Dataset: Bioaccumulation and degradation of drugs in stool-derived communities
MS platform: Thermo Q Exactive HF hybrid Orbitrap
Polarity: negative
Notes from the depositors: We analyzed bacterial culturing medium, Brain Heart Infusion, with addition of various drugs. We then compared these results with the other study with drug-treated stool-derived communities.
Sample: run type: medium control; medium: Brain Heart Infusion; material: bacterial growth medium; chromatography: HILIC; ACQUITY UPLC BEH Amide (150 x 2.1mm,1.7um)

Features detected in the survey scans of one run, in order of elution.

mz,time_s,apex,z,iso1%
258.171,36,2.0e5,-,-
334.909,36,1.8e5,-,-
266.995,36,1.7e5,-,-
259.000,36,1.7e5,-,-
213.017,36,1.6e5,-,-
269.948,36,1.3e5,-,-
245.027,36,1.2e5,-,-
491.033,36,1.2e5,-,-
111.008,36,1.2e5,-,-
202.072,36,1.1e5,-,-
99.925,36,9.5e4,-,-
139.006,36,9.4e4,-,-
263.023,36,1.3e6,1,7
127.076,36,1.0e6,-,-
155.034,36,8.2e5,-,-
161.081,36,3.6e5,-,-
215.073,36,3.2e5,-,-
431.088,36,2.8e5,-,-
166.050,36,2.6e5,-,-
427.143,36,2.4e5,-,-
255.932,36,1.8e5,-,-
166.058,36,1.7e5,-,-
385.941,36,1.6e5,-,-
347.044,36,1.4e5,-,-
162.982,36,1.3e5,-,-
249.098,36,1.3e5,-,-
241.002,36,1.3e5,-,-
139.003,36,1.3e5,-,-
293.067,36,1.2e5,-,-
318.029,36,1.2e5,-,-
212.092,36,1.1e5,-,-
119.049,36,1.0e5,-,-
304.050,36,9.9e4,-,-
113.024,37,1.1e6,-,-
113.060,37,7.7e5,-,-
124.991,37,4.6e5,-,-
245.084,37,2.2e5,-,-
180.030,37,1.9e5,-,-
218.082,37,1.6e5,-,-
208.976,37,1.6e5,-,-
236.093,37,1.5e5,-,-
254.013,37,1.1e5,-,-
364.919,37,1.1e5,-,-
264.124,37,1.0e5,-,-
265.120,37,9.5e4,-,-
192.066,37,1.1e6,-,-
229.072,37,6.8e5,-,-
241.035,37,4.8e5,-,-
183.029,37,4.6e5,-,-
196.061,37,3.8e5,-,-
367.104,37,3.8e5,-,-
487.114,37,3.2e5,1,31
251.056,37,2.9e5,-,-
263.997,37,2.6e5,-,-
142.026,37,2.4e5,-,-
68.756,37,1.6e5,-,-
150.031,37,1.5e5,-,-
317.088,37,1.4e5,-,-
323.014,37,1.3e5,-,-
218.939,37,1.3e5,-,-
215.997,37,1.3e5,-,-
297.006,37,1.2e5,-,-
355.050,37,1.2e5,-,-
351.989,37,1.2e5,-,-
450.018,37,1.1e5,-,-
495.028,37,9.9e4,-,-
165.055,38,1.4e6,-,-
237.124,38,1.3e6,1,13
169.050,38,1.1e6,1,10
206.046,38,8.7e5,-,-
251.029,38,6.6e5,-,-
190.050,38,5.4e5,-,-
310.986,38,3.8e5,-,-
374.948,38,2.4e5,-,-
325.054,38,2.4e5,-,-
413.066,38,2.0e5,-,-
130.992,38,1.8e5,-,-
245.947,38,1.8e5,-,-
68.755,38,1.6e5,-,-
205.009,38,1.3e5,-,-
383.154,38,1.3e5,-,-
255.124,38,1.3e5,-,-
229.937,38,1.2e5,-,-
293.124,38,1.1e5,-,-
101.933,38,1.1e5,-,-
333.029,38,1.1e5,-,-
343.049,38,1.0e5,-,-
331.049,38,9.8e4,-,-
215.092,38,8.3e5,1,14
220.000,38,6.9e5,-,-
136.016,38,6.4e5,-,-
245.139,38,5.5e5,-,-
209.045,38,5.4e5,-,-
315.018,38,4.8e5,-,-
245.067,38,4.7e5,-,-
220.992,38,4.2e5,-,-
138.032,38,3.9e5,-,-
180.066,38,3.8e5,-,-
180.033,38,3.3e5,-,-
423.130,38,2.4e5,-,-
274.093,38,1.7e5,-,-
299.919,38,1.6e5,-,-
283.119,38,1.4e5,-,-
247.038,38,1.4e5,-,-
159.007,38,1.1e5,-,-
303.028,38,1.1e5,-,-
125.024,39,1.3e6,-,-
69.008,39,7.0e5,-,-
204.066,39,6.7e5,-,-
206.997,39,4.6e5,-,-
270.992,39,3.5e5,-,-
171.028,39,3.1e5,-,-
199.072,39,2.9e5,-,-
234.008,39,1.9e5,-,-
253.072,39,1.8e5,-,-
357.029,39,1.8e5,-,-
333.018,39,1.4e5,-,-
246.008,39,7.5e5,-,-
286.039,39,7.1e5,-,-
110.957,39,5.3e5,-,-
171.012,39,5.0e5,-,-
148.039,39,4.3e5,-,-
260.988,39,3.2e5,-,-
230.082,39,3.1e5,-,-
504.028,39,2.9e5,-,-
198.077,39,2.5e5,-,-
189.040,39,2.3e5,-,-
307.954,39,2.2e5,-,-
448.002,39,1.9e5,-,-
440.088,39,1.9e5,-,-
130.087,39,1.3e5,-,-
126.019,39,1.1e5,-,-
131.034,39,1.1e6,-,-
139.039,39,9.5e5,-,-
179.034,39,6.1e5,-,-
128.035,39,3.2e5,-,-
274.057,39,2.9e5,-,-
149.060,39,2.2e5,-,-
457.002,39,1.7e5,-,-
191.013,39,1.2e5,-,-
257.006,39,1.1e5,-,-
189.076,39,9.2e4,-,-
171.029,40,1.2e6,1,7
69.009,40,7.4e5,-,-
187.861,40,6.0e5,-,-
189.858,40,3.0e5,-,-
200.031,40,2.6e5,-,-
391.938,40,1.8e5,-,-
244.975,40,1.6e5,-,-
205.108,40,1.3e5,-,-
310.961,40,1.2e5,-,-
151.006,40,6.9e5,-,-
287.039,40,5.5e5,-,-
168.886,40,5.3e5,-,-
103.919,40,5.0e5,-,-
308.930,40,4.4e5,-,-
303.072,40,3.0e5,-,-
250.003,40,2.2e5,-,-
250.057,40,2.1e5,-,-
170.884,40,1.9e5,-,-
168.066,40,1.6e5,-,-
373.957,40,1.5e5,-,-
207.918,41,8.3e5,-,-
101.060,41,4.5e5,-,-
302.088,41,4.2e5,-,-
192.015,41,3.2e5,-,-
212.884,41,3.0e5,-,-
163.928,41,2.8e5,-,-
272.064,41,2.7e5,-,-
195.077,41,2.2e5,-,-
210.065,41,2.1e5,-,-
122.893,41,1.6e5,-,-
289.011,41,1.6e5,-,-
152.035,41,1.4e5,-,-
245.895,41,1.1e6,-,-
240.902,41,9.8e5,-,-
213.916,41,8.8e5,-,-
224.909,41,8.1e5,-,-
183.052,41,7.2e5,-,-
60.474,41,6.0e5,-,-
149.912,41,4.7e5,-,-
292.896,41,3.7e5,-,-
109.028,41,3.4e5,-,-
351.949,41,2.4e5,-,-
161.913,41,1.7e5,-,-
184.007,41,1.6e5,-,-
249.000,41,1.2e5,-,-
274.080,41,1.1e6,-,-
123.044,41,8.8e5,-,-
103.919,41,8.6e5,-,-
150.055,41,5.8e5,-,-
60.475,41,4.9e5,-,-
170.045,41,1.8e5,-,-
277.093,41,1.7e5,-,-
244.897,41,1.4e5,-,-
319.039,41,9.6e4,-,-
152.996,41,9.5e4,-,-
257.042,42,1.4e6,1,15
248.922,42,8.8e5,-,-
248.971,42,5.9e5,-,-
135.044,42,5.1e5,-,-
232.057,42,3.8e5,-,-
205.036,42,3.8e5,-,-
124.954,42,2.2e5,-,-
308.135,42,2.0e5,-,-
475.996,42,1.8e5,-,-
242.960,42,1.8e5,-,-
306.119,42,1.6e5,-,-
311.169,42,1.3e5,-,-
167.034,42,1.4e6,-,-
110.975,42,1.3e6,-,-
153.055,42,7.2e5,-,-
355.104,42,4.1e5,-,-
289.959,42,3.8e5,-,-
152.011,42,3.4e5,-,-
62.984,42,3.1e5,-,-
259.950,42,2.2e5,-,-
169.061,42,2.0e5,-,-
359.954,42,1.8e5,-,-
185.056,42,1.2e5,-,-
207.980,42,9.4e4,-,-
363.109,43,9.8e5,1,25
146.965,43,6.8e5,-,-
295.044,43,6.2e5,-,-
61.748,43,4.1e5,-,-
141.019,43,3.8e5,-,-
61.749,43,3.6e5,-,-
512.018,43,3.2e5,-,-
331.970,43,3.0e5,-,-
96.008,43,2.0e5,-,-
186.905,43,1.9e5,-,-
124.983,43,1.8e5,-,-
159.886,43,1.6e5,-,-
417.072,43,1.6e5,-,-
108.021,43,1.5e5,-,-
239.015,43,1.3e5,-,-
87.044,43,1.1e6,-,-
360.961,43,9.6e5,-,-
122.032,43,9.0e5,-,-
119.049,43,7.6e5,-,-
128.043,43,7.5e5,-,-
155.034,43,5.2e5,-,-
127.065,43,2.8e5,-,-
121.053,43,2.1e5,-,-
297.966,43,1.8e5,-,-
128.959,43,1.7e5,-,-
306.073,44,6.1e5,-,-
387.039,44,4.0e5,-,-
326.125,44,2.8e5,-,-
206.082,44,2.8e5,-,-
224.041,44,2.2e5,-,-
342.131,44,2.1e5,-,-
121.004,44,1.9e5,-,-
217.018,44,1.7e5,-,-
216.992,44,1.4e5,-,-
176.035,44,1.4e5,-,-
371.095,44,1.4e5,-,-
114.989,44,1.1e5,-,-
173.002,44,1.0e5,-,-
102.055,44,3.8e5,-,-
241.965,44,3.6e5,-,-
100.076,44,3.5e5,-,-
207.062,44,2.7e5,-,-
126.055,44,2.6e5,-,-
363.076,44,1.8e5,-,-
343.971,44,1.3e5,-,-
130.058,44,1.2e5,-,-
394.056,44,9.0e5,1,13
310.946,44,4.8e5,-,-
280.104,44,4.1e5,-,-
170.082,44,3.3e5,-,-
331.061,44,2.6e5,-,-
265.104,44,1.7e5,-,-
432.952,44,1.6e5,-,-
228.995,44,1.3e5,-,-
537.049,45,2.2e5,-,-
384.892,45,1.6e5,-,-
191.013,45,1.0e5,-,-
320.074,45,5.4e5,-,-
187.861,45,5.4e5,-,-
132.867,45,4.8e5,-,-
159.029,45,4.2e5,-,-
328.115,45,3.7e5,-,-
454.068,45,2.5e5,-,-
279.135,45,2.4e5,-,-
114.019,45,2.4e5,-,-
124.040,45,2.1e5,-,-
449.067,45,1.8e5,-,-
127.050,45,1.7e5,-,-
349.024,45,1.1e5,-,-
172.061,46,8.6e5,-,-
129.030,46,8.0e5,-,-
265.119,46,5.4e5,-,-
303.084,46,5.0e5,-,-
189.858,46,3.5e5,-,-
324.987,46,3.3e5,-,-
97.029,46,3.2e5,-,-
242.997,46,3.0e5,-,-
134.865,46,2.7e5,-,-
198.023,46,1.9e5,-,-
208.054,46,1.7e5,-,-
241.976,46,1.4e5,-,-
243.992,46,1.3e5,-,-
208.061,46,1.2e6,-,-
202.108,46,8.3e5,-,-
175.097,46,5.5e5,-,-
151.051,46,3.8e5,-,-
285.134,46,3.0e5,-,-
224.116,46,2.8e5,-,-
125.035,46,2.4e5,-,-
266.103,46,2.3e5,-,-
123.019,46,1.5e5,-,-
152.035,46,1.4e5,-,-
243.078,46,1.2e6,1,20
262.987,46,1.1e6,-,-
291.018,46,6.9e5,-,-
192.066,46,6.4e5,-,-
277.003,46,4.4e5,-,-
136.862,46,1.6e5,-,-
333.018,46,1.1e5,-,-
166.050,47,1.5e6,-,-
182.082,47,1.3e6,-,-
235.028,47,1.3e6,-,-
457.068,47,1.1e6,-,-
236.078,47,5.7e5,-,-
193.035,47,4.5e5,-,-
179.045,47,4.1e5,-,-
247.028,47,3.6e5,-,-
140.968,47,3.3e5,-,-
219.124,47,2.9e5,-,-
147.029,47,2.7e5,-,-
142.050,47,2.0e5,-,-
143.071,47,1.4e5,-,-
169.017,47,9.5e5,-,-
137.024,47,7.9e5,-,-
187.006,47,6.5e5,-,-
218.013,47,4.1e5,-,-
277.185,47,3.0e5,-,-
327.109,47,2.6e5,-,-
303.018,47,2.0e5,-,-
360.109,48,1.3e6,1,16
183.034,48,1.2e6,-,-
233.012,48,9.2e5,-,-
326.088,48,8.2e5,-,-
422.136,48,8.2e5,-,-
195.029,48,7.2e5,-,-
372.120,48,6.5e5,-,-
245.093,48,6.1e5,-,-
241.047,48,5.9e5,-,-
330.110,48,5.5e5,-,-
490.159,48,5.0e5,-,-
192.981,48,4.7e5,-,-
79.956,48,4.6e5,-,-
333.029,48,3.9e5,-,-
203.997,48,3.8e5,-,-
202.054,48,3.6e5,-,-
274.039,48,3.1e5,-,-
184.079,48,2.5e5,-,-
309.101,48,2.4e5,-,-
194.988,48,2.1e5,-,-
232.932,48,2.0e5,-,-
301.121,48,7.1e5,-,-
77.038,48,6.9e5,-,-
253.072,48,5.7e5,-,-
299.161,48,5.2e5,-,-
436.137,48,4.4e5,-,-
291.200,48,3.3e5,-,-
413.201,48,2.9e5,-,-
215.092,49,1.3e6,-,-
241.108,49,9.7e5,-,-
178.720,49,9.0e5,-,-
177.384,49,8.4e5,-,-
590.088,49,8.3e5,1,36
132.045,49,7.7e5,-,-
96.959,49,5.2e5,-,-
141.019,49,4.7e5,-,-
361.104,49,3.3e5,-,-
112.039,49,1.6e5,-,-
248.093,49,1.1e6,-,-
379.091,49,1.0e6,-,-
318.979,49,9.6e5,-,-
429.196,49,6.7e5,-,-
326.125,49,6.4e5,-,-
89.277,49,5.8e5,-,-
89.279,49,4.9e5,-,-
196.061,49,4.1e5,-,-
245.139,49,4.0e5,-,-
316.050,49,3.4e5,-,-
152.011,49,2.3e5,-,-
285.008,49,2.3e5,-,-
305.216,49,2.1e5,-,-
224.056,49,2.1e5,-,-
457.034,49,1.3e6,1,23
373.104,49,1.2e6,1,26
277.976,49,7.5e5,-,-
77.039,49,7.1e5,-,-
595.119,49,5.0e5,-,-
246.038,49,4.5e5,-,-
189.981,49,4.4e5,-,-
361.134,49,4.1e5,-,-
